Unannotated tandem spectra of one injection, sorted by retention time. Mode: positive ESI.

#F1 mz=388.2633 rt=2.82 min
133.0887 1.000, 89.0624 0.908, 177.1161 0.338, 371.2342 0.123, 116.0731 0.106, 134.0921 0.076, 327.2065 0.047, 221.1415 0.045, 86.0996 0.045, 90.0660 0.039, 283.1793 0.039, 70.0680 0.037, 87.0462 0.037, 178.1185 0.033, 235.1252 0.032, 159.0444 0.031, 107.0735 0.029, 205.0954 0.028

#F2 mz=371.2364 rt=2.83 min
89.0622 1.000, 133.0899 0.602, 177.1163 0.281, 213.1271 0.125, 149.0644 0.105, 87.0461 0.081, 371.2374 0.062, 369.1722 0.059, 129.1069 0.055, 369.1983 0.052, 70.0712 0.051, 208.1122 0.047, 86.1005 0.046, 151.0883 0.045, 155.0800 0.042, 179.0853 0.042, 251.1588 0.042, 116.0748 0.041

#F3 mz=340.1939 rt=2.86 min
181.1012 1.000, 70.0682 0.273, 209.0971 0.252, 163.0794 0.236, 105.0362 0.224, 84.0465 0.160, 229.1598 0.137, 133.0688 0.099, 86.0996 0.095, 182.1051 0.073, 105.0731 0.069, 85.0316 0.064, 132.1051 0.063, 210.1043 0.039, 338.1119 0.035, 151.1294 0.025, 161.0624 0.023, 183.1104 0.020

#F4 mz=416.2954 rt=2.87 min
306.1141 1.000, 116.0727 0.151, 229.1583 0.117, 70.0673 0.105, 209.0567 0.094, 128.0737 0.091, 183.1530 0.082, 307.1150 0.077, 266.1219 0.073, 306.0670 0.073, 288.1006 0.066, 407.1685 0.065, 414.1903 0.059, 155.0893 0.055, 177.1260 0.055, 351.2110 0.054, 133.0884 0.052, 275.1228 0.052

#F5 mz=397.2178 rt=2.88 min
229.1600 1.000, 70.0682 0.891, 183.1535 0.544, 266.1198 0.357, 169.0636 0.250, 127.0897 0.195, 183.0814 0.164, 141.0695 0.147, 155.0846 0.143, 351.2115 0.137, 84.0480 0.128, 230.1618 0.089, 249.1778 0.070, 394.2243 0.059, 238.1280 0.052, 87.0473 0.049, 395.2213 0.048, 86.0982 0.046

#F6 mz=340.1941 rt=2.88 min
181.1018 1.000, 105.0363 0.601, 70.0682 0.491, 209.0964 0.461, 163.0797 0.458, 84.0474 0.300, 229.1588 0.172, 86.0993 0.162, 85.0317 0.132, 338.1139 0.120, 133.0671 0.102, 105.0731 0.099, 181.0550 0.093, 182.1013 0.084, 161.0664 0.062, 116.0733 0.059, 151.1240 0.053, 98.0644 0.053

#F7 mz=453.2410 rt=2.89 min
453.2408 1.000, 435.2300 0.653, 451.2241 0.215, 436.2338 0.137, 116.0745 0.063, 215.1458 0.052, 213.1269 0.048, 437.2361 0.037, 243.1418 0.027, 228.1104 0.026, 389.2206 0.026, 256.1636 0.023, 181.1037 0.023, 210.0892 0.022, 197.1363 0.021, 86.1011 0.020, 249.1098 0.019, 216.1254 0.019

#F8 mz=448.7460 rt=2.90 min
213.1286 1.000, 346.1594 0.589, 363.1863 0.544, 446.2263 0.312, 110.0739 0.265, 191.0855 0.253, 70.0674 0.237, 116.0739 0.222, 181.1018 0.168, 266.1318 0.145, 209.0963 0.127, 347.1640 0.122, 318.1664 0.122, 302.1693 0.117, 256.1599 0.114, 155.0957 0.113, 214.1333 0.105, 447.2283 0.082

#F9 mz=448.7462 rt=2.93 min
213.1286 1.000, 346.1598 0.627, 363.1864 0.552, 110.0745 0.321, 446.2251 0.295, 191.0857 0.289, 116.0731 0.246, 70.0677 0.238, 181.1017 0.209, 318.1636 0.180, 155.0961 0.150, 170.0643 0.150, 347.1625 0.147, 266.1301 0.144, 214.1313 0.135, 209.0970 0.099, 302.1693 0.091, 447.2303 0.082

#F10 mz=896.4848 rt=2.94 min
896.4843 1.000, 684.3632 0.882, 474.2207 0.566, 685.3670 0.304, 475.2243 0.181, 213.1284 0.162, 656.3691 0.136, 346.1591 0.108, 446.2245 0.105, 571.2767 0.103, 363.1865 0.101, 686.3711 0.068, 657.3704 0.062, 266.1320 0.053, 423.2695 0.049, 476.2724 0.039, 447.2306 0.036, 781.4212 0.030

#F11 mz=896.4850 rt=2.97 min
896.4860 1.000, 684.3647 0.885, 474.2210 0.640, 685.3661 0.354, 656.3680 0.170, 213.1283 0.157, 475.2224 0.142, 571.2756 0.100, 346.1573 0.099, 363.1871 0.088, 446.2260 0.081, 686.3671 0.073, 657.3704 0.070, 423.2701 0.053, 476.2753 0.045, 572.2837 0.044, 266.1305 0.035, 447.2274 0.031

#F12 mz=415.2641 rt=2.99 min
89.0624 1.000, 133.0896 0.765, 202.1125 0.128, 177.1159 0.120, 216.1260 0.079, 134.0925 0.056, 116.0738 0.055, 145.0516 0.049, 415.2637 0.048, 107.0741 0.045, 90.0640 0.044, 123.1211 0.042, 183.0969 0.041, 355.1502 0.037, 131.0744 0.037, 330.1395 0.033, 215.1463 0.033, 176.1107 0.031

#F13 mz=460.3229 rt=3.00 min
229.1033 1.000, 184.0804 0.759, 183.0955 0.291, 133.0890 0.198, 305.1021 0.122, 177.1175 0.121, 188.0768 0.112, 130.0680 0.110, 249.0711 0.098, 231.0573 0.081, 230.1065 0.071, 247.0924 0.070, 89.0624 0.069, 415.2641 0.064, 185.0821 0.061, 257.0968 0.056, 213.1283 0.055, 235.1285 0.051

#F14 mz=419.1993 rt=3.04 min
419.2031 1.000, 322.1475 0.575, 323.1480 0.122, 209.0605 0.114, 276.1380 0.110, 116.0750 0.094, 304.1305 0.088, 190.0634 0.078, 213.1259 0.077, 86.0980 0.065, 233.0812 0.056, 193.1040 0.051, 251.1465 0.050, 409.1900 0.048, 210.0593 0.042, 158.1071 0.041, 267.0916 0.041, 417.2566 0.041

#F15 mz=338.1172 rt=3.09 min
116.0743 1.000, 197.1339 0.873, 338.1186 0.303, 129.0697 0.301, 86.0994 0.273, 84.0484 0.266, 70.0695 0.226, 117.0769 0.152, 151.0457 0.116, 105.0367 0.112, 121.0694 0.099, 153.0968 0.096, 247.1058 0.093, 121.0420 0.085

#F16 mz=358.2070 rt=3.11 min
163.0797 1.000, 105.0365 0.776, 213.1278 0.353, 120.0848 0.345, 156.1071 0.267, 235.0891 0.246, 201.1293 0.212, 116.0733 0.197, 217.0804 0.155, 155.1232 0.122, 217.1395 0.114, 86.0991 0.110, 70.0693 0.107, 112.1151 0.085, 233.0765 0.073, 151.0812 0.070, 169.1357 0.068, 158.1196 0.067

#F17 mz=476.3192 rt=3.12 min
229.1030 1.000, 184.0806 0.833, 133.0898 0.705, 89.0625 0.579, 177.1173 0.285, 183.0969 0.240, 130.0688 0.164, 230.1058 0.138, 459.2938 0.109, 185.0841 0.108, 188.0754 0.106, 156.0861 0.067, 171.0810 0.063, 159.0956 0.061, 134.0939 0.055, 257.0984 0.052, 146.0638 0.049, 227.1229 0.042

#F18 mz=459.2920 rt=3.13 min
89.0625 1.000, 133.0902 0.927, 177.1177 0.184, 116.0732 0.163, 213.1296 0.089, 170.0622 0.084, 87.0462 0.073, 86.0990 0.073, 215.1428 0.071, 249.1234 0.066, 233.0841 0.064, 215.0831 0.063, 134.0930 0.063, 235.1212 0.060, 90.0661 0.051, 201.1256 0.049, 358.1947 0.048, 200.0999 0.048

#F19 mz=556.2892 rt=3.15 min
556.2892 1.000, 459.2340 0.227, 213.1296 0.073, 460.2360 0.054, 362.1763 0.035, 235.1113 0.028, 181.0542 0.021, 316.1713 0.016, 214.1312 0.014, 363.1817 0.012, 344.1670 0.011, 443.2367 0.011, 512.2988 0.010, 138.0569 0.009, 461.2357 0.008, 528.2922 0.008, 348.1987 0.008, 230.0966 0.008

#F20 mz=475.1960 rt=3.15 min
229.1034 1.000, 184.0805 0.762, 183.0962 0.257, 230.1071 0.174, 185.0833 0.157, 130.0689 0.155, 213.1291 0.103, 188.0768 0.091, 133.0897 0.089, 146.0645 0.061, 156.0851 0.061, 89.0626 0.051, 177.1173 0.047, 257.1012 0.047, 283.1181 0.046, 265.1066 0.044, 159.0976 0.043, 475.1982 0.043

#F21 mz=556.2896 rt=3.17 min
556.2895 1.000, 459.2344 0.223, 213.1294 0.086, 460.2367 0.063, 362.1791 0.048, 235.1105 0.026, 316.1706 0.020, 214.1325 0.015, 181.0547 0.013, 344.1687 0.013, 138.0571 0.012, 443.2357 0.012, 512.3000 0.012, 528.2855 0.010, 441.2228 0.010, 230.0983 0.008, 445.2515 0.008, 70.0689 0.008

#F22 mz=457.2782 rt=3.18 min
215.1449 1.000, 243.1399 0.315, 116.0738 0.179, 197.1338 0.135, 216.1482 0.126, 86.0990 0.064, 225.1303 0.043, 102.0581 0.042, 129.0693 0.037, 244.1449 0.034, 72.0840 0.031, 170.1210 0.027

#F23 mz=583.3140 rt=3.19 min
116.0738 1.000, 267.1644 0.902, 337.1151 0.749, 220.0657 0.689, 213.1285 0.599, 333.1542 0.563, 215.1452 0.492, 197.1344 0.441, 192.0705 0.382, 305.1557 0.368, 275.1471 0.349, 567.3117 0.291, 323.1707 0.280, 214.1322 0.278, 303.1434 0.260, 321.1534 0.233, 404.2338 0.181, 369.1772 0.180

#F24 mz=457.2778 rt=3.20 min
215.1450 1.000, 243.1406 0.245, 116.0739 0.157, 216.1478 0.122, 197.1351 0.116, 86.1000 0.108, 362.1784 0.077, 225.1295 0.053, 102.0574 0.050, 129.0696 0.039, 156.0837 0.039, 244.1454 0.038, 170.1230 0.029, 72.0843 0.028, 316.1688 0.027, 229.1063 0.022, 84.0479 0.021

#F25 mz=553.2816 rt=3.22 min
213.1290 1.000, 459.2342 0.866, 362.1797 0.184, 214.1317 0.148, 460.2363 0.122, 235.1114 0.109, 116.0740 0.077, 326.2172 0.061, 316.1730 0.059, 344.1673 0.054, 70.0690 0.053, 86.0979 0.048, 211.1509 0.043, 528.2948 0.037, 441.2233 0.035, 443.2392 0.035, 230.0970 0.034, 348.2015 0.034

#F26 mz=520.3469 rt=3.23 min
133.0894 1.000, 89.0628 0.675, 177.1163 0.366, 503.3195 0.176, 213.1288 0.083, 221.1453 0.061, 134.0932 0.060, 87.0466 0.053, 90.0663 0.040, 178.1211 0.039, 504.3244 0.035, 131.0731 0.033, 107.0744 0.032, 175.1014 0.026, 279.1567 0.024, 283.1846 0.022, 517.2405 0.021, 265.1701 0.021

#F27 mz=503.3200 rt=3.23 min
89.0627 1.000, 133.0897 0.971, 177.1182 0.270, 116.0741 0.204, 213.1295 0.122, 229.1608 0.060, 131.0725 0.055, 87.0482 0.053, 181.1046 0.050, 221.1417 0.050, 500.2483 0.049, 209.0983 0.048, 253.1990 0.047, 107.0742 0.045, 229.1033 0.045, 70.0677 0.044, 86.0993 0.043, 181.0568 0.040

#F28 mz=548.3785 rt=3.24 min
213.1292 1.000, 337.1138 0.748, 133.0894 0.238, 338.1171 0.149, 233.0843 0.132, 116.0743 0.117, 89.0632 0.084, 548.3759 0.082, 177.1173 0.082, 126.0258 0.068, 181.1015 0.066, 503.3201 0.066, 70.0683 0.065, 214.1313 0.064, 209.0964 0.060, 86.1002 0.052, 326.2163 0.047, 546.3068 0.044

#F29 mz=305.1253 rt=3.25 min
146.0314 1.000, 100.0243 0.375, 85.0311 0.136, 105.0040 0.115, 147.0351 0.077, 226.1202 0.064, 155.1222 0.063, 86.1000 0.058, 240.1181 0.053, 217.1155 0.046, 148.0298 0.040, 86.9914 0.037, 70.0683 0.035, 149.0645 0.034, 145.0544 0.033, 249.1261 0.031, 171.0489 0.025, 194.1216 0.025

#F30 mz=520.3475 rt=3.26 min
133.0901 1.000, 213.1299 0.873, 89.0629 0.680, 177.1182 0.376, 103.0424 0.230, 416.1969 0.218, 116.0732 0.206, 503.3140 0.166, 343.1714 0.121, 517.2386 0.112, 70.0685 0.110, 279.1527 0.103, 337.1164 0.100, 307.1587 0.092, 149.0670 0.089, 87.0479 0.087, 518.2728 0.086, 341.1225 0.085

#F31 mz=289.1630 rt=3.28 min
158.0645 1.000, 130.0685 0.412, 243.1560 0.311, 289.1624 0.207, 132.0478 0.191, 160.0813 0.170, 144.1066 0.164, 146.0646 0.100, 159.0676 0.084, 175.0915 0.075, 132.0840 0.073, 187.0912 0.068, 244.1575 0.059, 156.1054 0.042, 70.0683 0.040, 157.0860 0.040, 204.0681 0.039, 148.0800 0.037

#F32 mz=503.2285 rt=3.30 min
229.1036 1.000, 184.0809 0.571, 181.0552 0.290, 183.0952 0.166, 230.1072 0.134, 130.0683 0.109, 188.0773 0.075, 185.0830 0.072, 156.0834 0.055, 116.0750 0.054, 255.1528 0.042, 146.0639 0.039, 265.1460 0.039, 182.0560 0.036, 257.0970 0.036, 328.1759 0.036, 173.0611 0.033, 199.1065 0.031

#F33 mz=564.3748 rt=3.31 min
133.0896 1.000, 89.0625 0.579, 177.1170 0.463, 547.3480 0.221, 221.1447 0.100, 134.0934 0.085, 548.3500 0.056, 131.0742 0.048, 178.1209 0.045, 249.1184 0.045, 564.3738 0.042, 175.1010 0.039, 87.0467 0.038, 213.1296 0.036, 365.1462 0.026, 265.1722 0.025, 337.1124 0.025, 107.0724 0.024

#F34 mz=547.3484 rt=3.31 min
133.0899 1.000, 89.0627 0.745, 337.1140 0.583, 213.1293 0.367, 177.1172 0.343, 338.1167 0.107, 233.0853 0.086, 87.0474 0.082, 90.0672 0.060, 134.0925 0.059, 221.1441 0.057, 214.1316 0.052, 181.0547 0.051, 545.2156 0.050, 175.1015 0.044, 458.2477 0.043, 126.0254 0.042, 211.1501 0.037

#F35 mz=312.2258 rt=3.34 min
149.0637 1.000, 85.0314 0.434, 105.0370 0.351, 312.2238 0.104, 144.1048 0.070, 150.0672 0.043, 109.1040 0.041, 253.1519 0.035, 81.0740 0.029, 86.0351 0.023, 145.1057 0.022, 95.0887 0.022

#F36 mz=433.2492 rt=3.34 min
433.2502 1.000, 253.1507 0.730, 85.0316 0.488, 130.0897 0.290, 151.1166 0.278, 144.1058 0.248, 256.1620 0.156, 169.1277 0.154, 254.1539 0.148, 123.1200 0.126, 181.0538 0.086, 109.1047 0.071, 313.2380 0.070, 346.2152 0.066, 298.2084 0.062, 314.2398 0.052, 122.0294 0.046, 148.1013 0.046

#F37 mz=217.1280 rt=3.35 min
162.1171 1.000, 85.0315 0.664, 144.1056 0.147, 81.0724 0.124, 103.0422 0.122, 102.0941 0.067, 109.0690 0.066, 79.0577 0.063, 86.9928 0.060, 163.1212 0.058, 95.0521 0.053, 197.0173 0.035, 67.0579 0.031, 86.0349 0.031, 215.0282 0.030, 109.1029 0.030, 84.0843 0.028, 211.1023 0.026

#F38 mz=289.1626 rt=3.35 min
158.0656 1.000, 243.1552 0.383, 132.0487 0.260, 160.0791 0.255, 130.0693 0.207, 144.1070 0.191, 289.1623 0.153, 146.0623 0.137, 175.0907 0.123, 159.0696 0.105, 187.0901 0.087, 217.1154 0.076, 244.1560 0.076, 156.1055 0.069, 107.0909 0.051, 287.1487 0.051, 201.1053 0.048, 109.1006 0.047

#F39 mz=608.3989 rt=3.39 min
133.0889 1.000, 89.0624 0.510, 177.1157 0.401, 591.3718 0.241, 221.1426 0.097, 608.3972 0.076, 134.0923 0.065, 592.3730 0.062, 87.0469 0.051, 175.1010 0.044, 265.1706 0.044, 178.1200 0.043, 309.1992 0.037, 90.0659 0.036, 131.0733 0.034, 267.1620 0.023

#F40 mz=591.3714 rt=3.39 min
133.0888 1.000, 89.0623 0.685, 177.1159 0.408, 87.0461 0.066, 134.0927 0.066, 275.0950 0.063, 221.1437 0.058, 131.0745 0.056, 90.0656 0.040, 175.0992 0.039, 178.1196 0.030, 213.1306 0.024, 591.3666 0.022

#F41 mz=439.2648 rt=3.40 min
116.0733 1.000, 197.1330 0.457, 72.0837 0.166, 215.1432 0.128, 225.1280 0.090, 129.0687 0.080, 86.0989 0.079, 70.0680 0.069, 117.0771 0.058, 198.1362 0.047, 296.2050 0.032

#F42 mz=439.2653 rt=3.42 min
116.0735 1.000, 197.1329 0.458, 72.0836 0.204, 215.1440 0.101, 70.0679 0.085, 86.0994 0.073, 129.0686 0.069, 225.1286 0.065, 117.0770 0.057, 198.1363 0.045, 84.0468 0.027

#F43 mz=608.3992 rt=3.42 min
133.0887 1.000, 89.0625 0.718, 177.1161 0.483, 591.3757 0.197, 267.1613 0.126, 608.3995 0.082, 134.0927 0.078, 87.0475 0.069, 221.1447 0.066, 213.1286 0.066, 592.3746 0.060, 131.0725 0.051, 103.0418 0.051, 90.0658 0.050, 265.1704 0.050, 175.1006 0.040, 219.1297 0.039, 178.1187 0.038

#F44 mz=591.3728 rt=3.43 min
133.0892 1.000, 89.0619 0.808, 177.1161 0.403, 213.1268 0.163, 275.0967 0.115, 495.2224 0.089, 221.1496 0.086, 131.0733 0.076, 116.0752 0.072, 134.0950 0.058, 267.1584 0.054, 107.0732 0.050, 301.1237 0.048, 107.0536 0.046, 365.1525 0.046, 117.0915 0.046, 351.1725 0.046, 126.0268 0.045

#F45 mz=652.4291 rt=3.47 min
133.0896 1.000, 337.1138 0.887, 89.0627 0.564, 177.1171 0.470, 635.4028 0.230, 338.1166 0.170, 652.4301 0.144, 134.0923 0.094, 221.1440 0.090, 636.4035 0.077, 87.0470 0.069, 131.0735 0.063, 175.1008 0.059, 265.1717 0.054, 309.2010 0.052, 90.0659 0.043, 353.2275 0.028, 178.1212 0.027

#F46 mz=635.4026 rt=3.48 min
133.0899 1.000, 89.0627 0.651, 177.1163 0.380, 390.2230 0.153, 254.1692 0.093, 87.0468 0.081, 134.0920 0.070, 321.1404 0.066, 635.4031 0.059, 131.0744 0.057, 337.1131 0.057, 391.2265 0.043, 134.0752 0.042, 221.1425 0.041, 175.1016 0.041, 178.1186 0.037, 632.3295 0.036, 213.1269 0.033

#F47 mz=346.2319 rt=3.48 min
85.0317 1.000, 346.2312 0.779, 203.1333 0.671, 139.1158 0.491, 241.1512 0.269, 163.0784 0.249, 287.1584 0.242, 185.1210 0.238, 144.1049 0.234, 121.1056 0.230, 131.0888 0.131, 164.0828 0.129, 105.0367 0.123, 106.0387 0.096, 269.1478 0.094, 141.1507 0.086, 204.1418 0.086, 147.0421 0.082

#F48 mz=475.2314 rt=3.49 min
229.1032 1.000, 184.0808 0.545, 183.0968 0.180, 230.1060 0.152, 130.0683 0.117, 188.0778 0.110, 185.0834 0.095, 156.0842 0.052, 213.1294 0.051, 257.0980 0.045, 231.1139 0.033, 342.1891 0.030, 159.0971 0.029, 146.0639 0.028, 269.1720 0.025, 211.0930 0.021

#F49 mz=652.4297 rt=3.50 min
337.1140 1.000, 133.0899 0.233, 338.1175 0.172, 89.0627 0.156, 177.1173 0.094, 635.3998 0.046, 339.1206 0.033, 87.0472 0.027, 652.4321 0.025, 307.1609 0.023, 131.0749 0.021, 221.1418 0.021

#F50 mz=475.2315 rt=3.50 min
229.1034 1.000, 184.0803 0.470, 183.0963 0.184, 230.1064 0.143, 188.0768 0.109, 130.0684 0.072, 213.1295 0.069, 185.0853 0.061, 146.0627 0.050, 159.0977 0.041, 156.0852 0.037, 231.1112 0.033, 86.0997 0.033, 257.1016 0.033, 211.0934 0.033, 297.1692 0.031, 70.0677 0.023, 269.1774 0.022

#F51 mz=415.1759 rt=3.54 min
263.0871 1.000, 245.0768 0.822, 227.0656 0.239, 246.0792 0.098, 264.0906 0.094, 281.0966 0.066, 209.0558 0.063, 415.1766 0.057, 189.0471 0.050, 205.0903 0.041, 173.0644 0.036, 228.0695 0.034, 217.0925 0.030, 171.0386 0.030, 265.0888 0.028, 247.0804 0.021

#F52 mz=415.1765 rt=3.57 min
263.0859 1.000, 245.0783 0.704, 227.0665 0.256, 246.0762 0.094, 374.0419 0.091, 143.1221 0.078, 189.0478 0.075, 149.0620 0.074, 133.1043 0.071, 205.0909 0.066, 415.1793 0.064, 86.0993 0.064, 228.0708 0.057, 413.2357 0.053, 370.1884 0.052, 273.1688 0.051, 281.0976 0.051, 171.0364 0.049

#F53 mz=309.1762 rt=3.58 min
307.1619 1.000, 309.1764 0.979, 121.0688 0.882, 148.0791 0.141, 122.0695 0.137, 276.2062 0.093, 152.9981 0.090, 291.1709 0.078, 105.0433 0.072, 123.0838 0.071, 289.1486 0.064, 93.0730 0.063, 103.0569 0.063, 194.0887 0.063, 133.1063 0.060, 81.0720 0.059, 105.0735 0.054, 134.0990 0.052

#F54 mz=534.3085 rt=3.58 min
213.1296 1.000, 460.2639 0.196, 335.2470 0.148, 181.1039 0.128, 126.0258 0.113, 116.0749 0.099, 214.1346 0.094, 208.0709 0.076, 281.2339 0.064, 159.1217 0.056, 478.2775 0.056, 317.2371 0.052, 255.2167 0.052, 211.1523 0.051, 336.2523 0.050, 307.1631 0.045, 70.0683 0.044, 147.1221 0.044

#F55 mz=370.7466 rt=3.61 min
170.0643 1.000, 133.0906 0.806, 89.0630 0.804, 167.0751 0.363, 147.1205 0.294, 177.1168 0.249, 124.0844 0.137, 73.0339 0.127, 85.0311 0.127, 149.0633 0.118, 102.0719 0.111, 105.0740 0.102, 107.0892 0.092, 107.0494 0.086, 193.1272 0.084, 109.1090 0.083, 87.0461 0.081, 129.0731 0.074

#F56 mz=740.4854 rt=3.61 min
133.0901 1.000, 177.1169 0.453, 89.0627 0.424, 723.4583 0.259, 740.4848 0.217, 175.1011 0.084, 221.1448 0.083, 724.4613 0.078, 134.0930 0.072, 87.0480 0.070, 498.2152 0.063, 309.1998 0.054, 131.0737 0.052, 178.1213 0.051, 265.1733 0.048, 268.1011 0.043, 353.2295 0.032, 90.0671 0.023

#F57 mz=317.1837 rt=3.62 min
149.0642 1.000, 107.0524 0.953, 105.0367 0.370, 133.0682 0.226, 147.0849 0.118, 150.0681 0.110, 145.0692 0.089, 187.1173 0.069, 108.0559 0.051, 161.1005 0.046, 106.0399 0.036, 121.0684 0.034, 134.0729 0.029, 105.0738 0.028

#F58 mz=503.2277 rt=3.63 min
229.1035 1.000, 184.0807 0.562, 183.0971 0.171, 230.1067 0.153, 501.2236 0.110, 130.0689 0.099, 188.0760 0.093, 185.0835 0.075, 159.0959 0.038, 257.0996 0.037, 156.0851 0.035, 199.1124 0.032, 328.1767 0.027, 283.1526 0.025, 146.0648 0.025, 255.1564 0.025, 211.0914 0.021, 185.1110 0.021

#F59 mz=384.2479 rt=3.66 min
89.0632 1.000, 133.0899 0.747, 73.0319 0.304, 205.1380 0.233, 102.0717 0.232, 177.1150 0.225, 124.0852 0.199, 80.0577 0.147, 183.1563 0.126, 149.0642 0.106, 178.1254 0.087, 156.1416 0.084, 105.0363 0.074, 87.0453 0.073, 195.1273 0.067, 121.0680 0.066, 58.0458 0.065, 111.0764 0.059

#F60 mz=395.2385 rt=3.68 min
89.0622 1.000, 133.0902 0.817, 73.0312 0.205, 177.1168 0.173, 124.0877 0.118, 144.0807 0.116, 159.1214 0.102, 102.0705 0.096, 255.1189 0.095, 393.1729 0.079, 146.0989 0.078, 160.1217 0.077, 80.0588 0.074, 209.1196 0.071, 86.0973 0.069, 393.2376 0.065, 279.2225 0.065, 223.1552 0.063

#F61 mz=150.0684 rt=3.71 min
105.0388 1.000, 95.0529 0.307, 77.0423 0.228, 106.0423 0.085, 96.0561 0.022

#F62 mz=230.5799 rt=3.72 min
105.0378 1.000, 215.0304 0.581, 149.0650 0.553, 197.0193 0.427, 179.0080 0.218, 95.0531 0.111, 106.0412 0.104, 160.9972 0.091, 150.0693 0.089, 77.0429 0.076, 216.0341 0.046, 163.0340 0.040, 198.0220 0.035, 181.0441 0.029, 119.0057 0.025, 100.9957 0.022, 180.0112 0.021, 145.0236 0.021

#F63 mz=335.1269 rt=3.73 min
230.0784 1.000, 105.0376 0.918, 215.0302 0.610, 285.0748 0.540, 197.0193 0.386, 267.0638 0.348, 149.0650 0.227, 179.0078 0.207, 163.0337 0.196, 181.0451 0.179, 207.0603 0.133, 225.0724 0.109, 160.9968 0.099, 106.0413 0.084, 145.0225 0.077, 286.0788 0.065, 249.0512 0.057, 216.0332 0.052

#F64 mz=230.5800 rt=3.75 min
105.0382 1.000, 215.0303 0.585, 149.0654 0.540, 197.0196 0.389, 179.0083 0.213, 95.0530 0.108, 160.9971 0.100, 106.0411 0.099, 150.0685 0.077, 77.0426 0.068, 216.0333 0.055, 163.0332 0.047, 198.0232 0.040, 181.0451 0.036, 117.0058 0.027, 145.0223 0.025, 119.0055 0.025, 100.9952 0.023

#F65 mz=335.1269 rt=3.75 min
105.0376 1.000, 230.0781 0.856, 215.0304 0.659, 285.0746 0.556, 197.0188 0.411, 267.0637 0.340, 149.0655 0.304, 179.0078 0.215, 163.0336 0.209, 181.0450 0.177, 207.0613 0.155, 145.0230 0.095, 106.0405 0.094, 225.0722 0.094, 160.9976 0.090, 286.0803 0.080, 150.0690 0.073, 249.0521 0.069

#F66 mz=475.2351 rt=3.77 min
229.1048 1.000, 184.0819 0.480, 183.0977 0.200, 230.1079 0.161, 130.0697 0.122, 188.0768 0.104, 185.0851 0.071, 146.0650 0.040, 257.1003 0.040, 156.0861 0.036, 213.1309 0.033, 159.0976 0.029, 269.1745 0.026, 342.1926 0.024, 297.1666 0.023, 211.0926 0.022, 279.1571 0.022

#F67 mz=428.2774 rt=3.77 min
133.0903 1.000, 89.0628 0.832, 102.0715 0.301, 73.0324 0.301, 177.1177 0.173, 183.0992 0.155, 124.0850 0.147, 80.0570 0.132, 146.1005 0.103, 87.0485 0.096, 134.0956 0.082, 131.0756 0.073, 90.0675 0.065, 105.0378 0.059, 149.0643 0.058, 155.1070 0.057, 58.0483 0.055, 147.1228 0.053

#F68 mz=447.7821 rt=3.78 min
133.0906 1.000, 89.0635 0.820, 177.1184 0.531, 144.0818 0.275, 425.2365 0.189, 233.0850 0.164, 199.0959 0.162, 251.0896 0.155, 221.1484 0.153, 240.1198 0.148, 235.0920 0.146, 196.0930 0.141, 124.0854 0.122, 277.1043 0.122, 102.0721 0.117, 218.1072 0.117, 234.0909 0.115, 262.1357 0.109

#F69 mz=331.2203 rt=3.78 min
331.2202 1.000, 149.0649 0.746, 105.0374 0.167, 255.1222 0.132, 150.0684 0.074, 329.2040 0.040, 227.1245 0.028, 240.0976 0.020, 256.1278 0.018, 241.1035 0.016

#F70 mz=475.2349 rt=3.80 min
229.1047 1.000, 184.0818 0.529, 183.0977 0.197, 230.1076 0.141, 130.0696 0.122, 188.0769 0.094, 185.0849 0.076, 257.1013 0.049, 146.0652 0.039, 213.1304 0.036, 156.0863 0.034, 159.0972 0.028, 342.1916 0.026, 297.1692 0.025, 211.0934 0.022, 269.1725 0.022

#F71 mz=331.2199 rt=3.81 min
149.0649 1.000, 331.2202 0.782, 105.0373 0.283, 150.0686 0.084, 255.1210 0.063, 329.2053 0.062, 227.1241 0.021

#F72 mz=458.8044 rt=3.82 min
133.0902 1.000, 89.0636 0.690, 177.1179 0.320, 233.0861 0.155, 102.0708 0.148, 191.0453 0.131, 87.0478 0.120, 272.0723 0.118, 124.0861 0.104, 263.0683 0.101, 221.1465 0.098, 80.0593 0.090, 73.0320 0.084, 116.0738 0.077, 144.0817 0.067, 111.0774 0.066, 182.0416 0.061, 200.0518 0.057

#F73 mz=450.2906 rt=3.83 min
133.0907 1.000, 89.0633 0.979, 102.0717 0.354, 177.1178 0.322, 80.0587 0.301, 124.0857 0.258, 73.0320 0.203, 87.0478 0.161, 146.0992 0.105, 233.0858 0.068, 275.2091 0.063, 293.2218 0.059, 135.1192 0.052, 237.1203 0.052, 291.2051 0.051, 287.1482 0.050, 58.0472 0.050, 155.1049 0.048

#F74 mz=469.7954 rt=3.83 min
133.0903 1.000, 89.0632 0.623, 177.1187 0.411, 170.0667 0.205, 156.0833 0.191, 144.0832 0.184, 229.1046 0.183, 102.0719 0.174, 221.1463 0.131, 124.0849 0.119, 261.1192 0.115, 229.1608 0.110, 215.0877 0.104, 183.0973 0.102, 184.0820 0.094, 251.0911 0.090, 296.2064 0.090, 110.0766 0.086

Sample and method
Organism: Homo sapiens
Instrument: maXis
Preparation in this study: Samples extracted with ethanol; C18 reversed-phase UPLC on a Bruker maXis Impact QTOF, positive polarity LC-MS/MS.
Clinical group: healthy late preterm infant
Method: C18 RP-UPLC maXis Impact positive mode
Material: feces
Tags: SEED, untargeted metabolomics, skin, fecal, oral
